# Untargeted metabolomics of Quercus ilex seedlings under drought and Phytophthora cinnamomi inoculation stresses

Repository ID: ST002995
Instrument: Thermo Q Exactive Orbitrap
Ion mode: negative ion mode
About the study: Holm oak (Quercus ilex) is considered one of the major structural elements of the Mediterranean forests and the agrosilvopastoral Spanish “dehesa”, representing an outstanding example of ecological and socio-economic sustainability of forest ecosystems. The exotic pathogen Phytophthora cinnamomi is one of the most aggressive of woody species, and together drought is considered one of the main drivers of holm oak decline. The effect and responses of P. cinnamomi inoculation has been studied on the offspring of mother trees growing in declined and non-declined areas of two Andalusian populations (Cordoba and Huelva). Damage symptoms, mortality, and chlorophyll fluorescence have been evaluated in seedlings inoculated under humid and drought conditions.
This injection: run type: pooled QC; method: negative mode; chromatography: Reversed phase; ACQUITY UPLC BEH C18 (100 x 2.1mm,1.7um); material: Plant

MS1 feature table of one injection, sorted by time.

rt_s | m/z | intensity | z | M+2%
4 | 309.8793 | 1.5e6 | - | -
4 | 233.9305 | 6.5e5 | - | -
5 | 112.9888 | 1.9e6 | - | -
5 | 112.9908 | 8.1e5 | - | -
5 | 144.9233 | 1.4e6 | - | -
5 | 75.0087 | 6.6e5 | - | -
5 | 112.4212 | 5.9e5 | - | -
8 | 154.9281 | 1.1e6 | - | -
8 | 248.9602 | 1.0e6 | - | -
8 | 98.9737 | 8.1e5 | - | -
8 | 225.8971 | 4.3e5 | - | -
9 | 153.0192 | 2.1e6 | - | -
10 | 239.8965 | 4.4e5 | - | -
10 | 315.8450 | 6.7e5 | - | -
10 | 113.5549 | 6.2e5 | - | -
11 | 98.9737 | 6.9e5 | - | -
12 | 75.0087 | 6.0e5 | - | -
15 | 112.9818 | 2.3e6 | - | -
16 | 96.9602 | 2.5e6 | - | -
16 | 118.9266 | 5.6e5 | - | -
17 | 100.9335 | 3.2e6 | - | -
17 | 221.9466 | 8.9e5 | - | -
17 | 98.9738 | 6.7e5 | - | -
19 | 117.9286 | 2.1e6 | - | -
19 | 118.9266 | 5.2e5 | - | -
22 | 112.9823 | 2.5e6 | - | -
23 | 146.9384 | 5.5e5 | - | -
23 | 118.9267 | 5.2e5 | - | -
24 | 231.9315 | 1.6e6 | - | -
24 | 190.9284 | 1.0e6 | - | -
24 | 237.8975 | 9.5e5 | - | -
24 | 164.9443 | 4.6e6 | - | -
24 | 275.9058 | 2.4e6 | - | -
24 | 232.9316 | 1.5e6 | - | -
24 | 212.9387 | 9.7e5 | - | -
24 | 256.9553 | 9.4e5 | - | -
25 | 262.9301 | 2.1e6 | 1 | 57
25 | 392.9051 | 2.0e6 | 1 | 37
25 | 322.9412 | 1.6e6 | - | -
26 | 474.9228 | 3.3e6 | - | -
26 | 390.9329 | 2.6e6 | - | -
26 | 358.9442 | 2.1e6 | - | -
26 | 332.9381 | 9.5e5 | - | -
26 | 144.9992 | 8.5e5 | - | -
26 | 360.9420 | 8.2e5 | - | -
26 | 378.9433 | 5.6e5 | - | -
26 | 360.9322 | 5.0e5 | - | -
26 | 334.9349 | 4.5e5 | - | -
27 | 417.8922 | 3.0e6 | - | -
27 | 418.8942 | 2.8e6 | - | -
27 | 189.9315 | 2.5e6 | - | -
27 | 131.9844 | 2.0e6 | - | -
27 | 102.9887 | 1.8e6 | 1 | 15
27 | 145.9417 | 1.1e6 | - | -
27 | 146.9611 | 1.0e6 | - | -
27 | 476.9207 | 9.3e5 | - | -
27 | 70.9988 | 8.2e5 | - | -
27 | 314.8997 | 6.1e5 | - | -
27 | 86.9937 | 5.5e5 | - | -
28 | 228.9634 | 4.7e6 | - | -
28 | 227.9663 | 3.7e6 | 1 | -
28 | 409.9348 | 1.7e6 | - | -
28 | 134.9879 | 1.4e6 | - | -
28 | 371.8990 | 9.1e5 | - | -
28 | 284.9078 | 5.4e5 | - | -
31 | 253.0563 | 4.7e6 | - | -
31 | 78.9589 | 4.7e6 | - | -
31 | 128.0352 | 3.9e6 | - | -
31 | 351.1100 | 3.0e6 | - | -
31 | 259.0220 | 2.8e6 | - | -
31 | 75.0086 | 2.7e6 | - | -
31 | 325.1138 | 1.9e6 | - | -
31 | 80.9748 | 1.1e6 | - | -
31 | 226.0567 | 4.7e6 | - | -
31 | 151.0611 | 4.2e6 | - | -
31 | 335.0288 | 3.6e6 | - | -
31 | 507.1561 | 3.5e6 | - | -
31 | 307.0340 | 3.0e6 | - | -
31 | 138.9706 | 2.8e6 | - | -
31 | 375.1137 | 2.7e6 | - | -
31 | 278.9813 | 2.2e6 | - | -
31 | 359.1196 | 1.9e6 | - | -
31 | 393.0832 | 1.6e6 | - | -
31 | 73.0294 | 1.5e6 | - | -
31 | 117.0191 | 1.5e6 | - | -
31 | 255.0720 | 1.3e6 | - | -
31 | 303.0487 | 1.2e6 | - | -
31 | 367.0528 | 1.2e6 | - | -
31 | 407.0987 | 1.1e6 | - | -
31 | 140.9862 | 1.1e6 | - | -
32 | 454.1206 | 4.3e6 | - | -
32 | 503.1616 | 3.9e6 | - | -
32 | 149.0090 | 3.7e6 | - | -
32 | 287.0440 | 3.1e6 | - | -
32 | 197.0662 | 2.5e6 | - | -
32 | 339.0925 | 2.3e6 | - | -
32 | 334.0827 | 2.3e6 | - | -
32 | 229.0297 | 2.1e6 | - | -
32 | 235.0456 | 1.7e6 | - | -
32 | 151.0069 | 1.5e6 | - | -
32 | 413.1295 | 1.5e6 | - | -
32 | 247.0462 | 8.7e5 | - | -
33 | 295.0667 | 4.8e6 | - | -
33 | 110.9757 | 4.1e6 | - | -
33 | 405.0842 | 3.4e6 | - | -
33 | 605.1936 | 2.8e6 | - | -
33 | 408.1191 | 2.3e6 | - | -
33 | 191.4221 | 2.3e6 | - | -
33 | 246.0076 | 2.1e6 | - | -
33 | 473.1514 | 1.6e6 | - | -
33 | 91.4600 | 1.6e6 | - | -
33 | 251.0408 | 1.5e6 | - | -
33 | 95.0138 | 1.2e6 | - | -
33 | 398.1013 | 1.2e6 | - | -
33 | 91.4613 | 1.1e6 | - | -
33 | 422.0979 | 7.6e5 | - | -
33 | 193.0712 | 4.7e6 | - | -
33 | 181.0717 | 4.1e6 | - | -
33 | 355.0305 | 4.0e6 | - | -
33 | 91.0036 | 3.9e6 | - | -
33 | 189.8144 | 3.6e6 | - | -
33 | 192.3096 | 3.6e6 | - | -
33 | 348.0981 | 3.2e6 | - | -
33 | 331.0670 | 2.9e6 | - | -
33 | 211.0821 | 2.9e6 | - | -
33 | 783.0676 | 2.8e6 | - | -
33 | 686.0642 | 2.7e6 | - | -
33 | 232.0457 | 2.0e6 | - | -
33 | 320.0665 | 2.0e6 | - | -
33 | 175.0246 | 1.9e6 | - | -
33 | 579.0290 | 1.9e6 | 1 | -
33 | 602.0618 | 1.7e6 | - | -
33 | 219.0145 | 1.2e6 | - | -
33 | 144.0300 | 1.2e6 | - | -
33 | 265.0562 | 1.1e6 | - | -
33 | 233.0299 | 1.1e6 | - | -
33 | 523.1302 | 1.1e6 | - | -
33 | 247.0266 | 9.6e5 | - | -
33 | 259.0570 | 9.0e5 | - | -
33 | 479.0468 | 6.4e5 | - | -
34 | 170.9933 | 3.3e6 | - | -
34 | 647.2038 | 3.3e6 | 1 | -
34 | 75.0086 | 3.2e6 | - | -
34 | 321.0131 | 2.6e6 | - | -
34 | 127.0035 | 2.5e6 | - | -
34 | 117.0192 | 2.2e6 | - | -
34 | 141.0193 | 1.6e6 | - | -
34 | 395.0861 | 1.6e6 | - | -
34 | 136.8916 | 1.5e6 | - | -
34 | 497.1299 | 1.3e6 | - | -
34 | 118.9984 | 1.2e6 | - | -
34 | 109.0293 | 1.2e6 | - | -
34 | 98.9642 | 1.2e6 | - | -
34 | 154.9986 | 1.1e6 | - | -
34 | 144.0381 | 8.6e5 | - | -
34 | 132.2924 | 8.3e5 | - | -
34 | 133.7411 | 8.2e5 | - | -
34 | 145.0141 | 8.1e5 | - | -
34 | 379.0551 | 7.5e5 | - | -
35 | 134.8946 | 4.8e6 | - | -
35 | 116.9284 | 4.6e6 | - | -
35 | 513.1453 | 3.9e6 | 1 | -
35 | 448.0313 | 3.8e6 | 1 | -
35 | 99.0087 | 2.9e6 | - | -
35 | 303.0025 | 2.5e6 | - | -
35 | 443.1404 | 2.4e6 | - | -
35 | 436.0306 | 1.7e6 | - | -
35 | 360.0238 | 1.6e6 | - | -
35 | 188.0561 | 1.5e6 | - | -
35 | 429.0332 | 1.4e6 | - | -
35 | 645.1874 | 1.2e6 | - | -
35 | 327.0357 | 1.2e6 | - | -
35 | 97.9594 | 1.1e6 | - | -
35 | 318.9973 | 9.7e5 | - | -
35 | 633.0723 | 9.0e5 | - | -
36 | 405.1009 | 4.0e6 | - | -
36 | 311.0053 | 3.8e6 | - | -
36 | 194.9367 | 3.3e6 | - | -
36 | 419.0486 | 2.8e6 | - | -
36 | 392.0725 | 2.5e6 | - | -
36 | 139.0035 | 1.9e6 | - | -
36 | 403.0328 | 1.6e6 | - | -
36 | 72.9929 | 1.5e6 | - | -
36 | 228.9808 | 1.4e6 | - | -
36 | 224.9261 | 1.2e6 | - | -
36 | 216.0510 | 1.1e6 | - | -
36 | 349.0438 | 1.1e6 | - | -
36 | 238.9936 | 1.0e6 | - | -
36 | 691.0988 | 7.7e5 | - | -
36 | 222.9778 | 7.5e5 | - | -
36 | 347.0592 | 4.1e6 | 1 | -
36 | 196.8947 | 3.3e6 | - | -
36 | 103.0036 | 2.1e6 | - | -
36 | 194.9272 | 2.0e6 | - | -
36 | 435.9945 | 1.7e6 | - | -
36 | 311.0146 | 1.4e6 | - | -
36 | 216.9092 | 1.3e6 | - | -
36 | 405.0646 | 1.0e6 | - | -
36 | 447.9952 | 5.6e5 | - | -
36 | 133.2286 | 5.6e5 | - | -
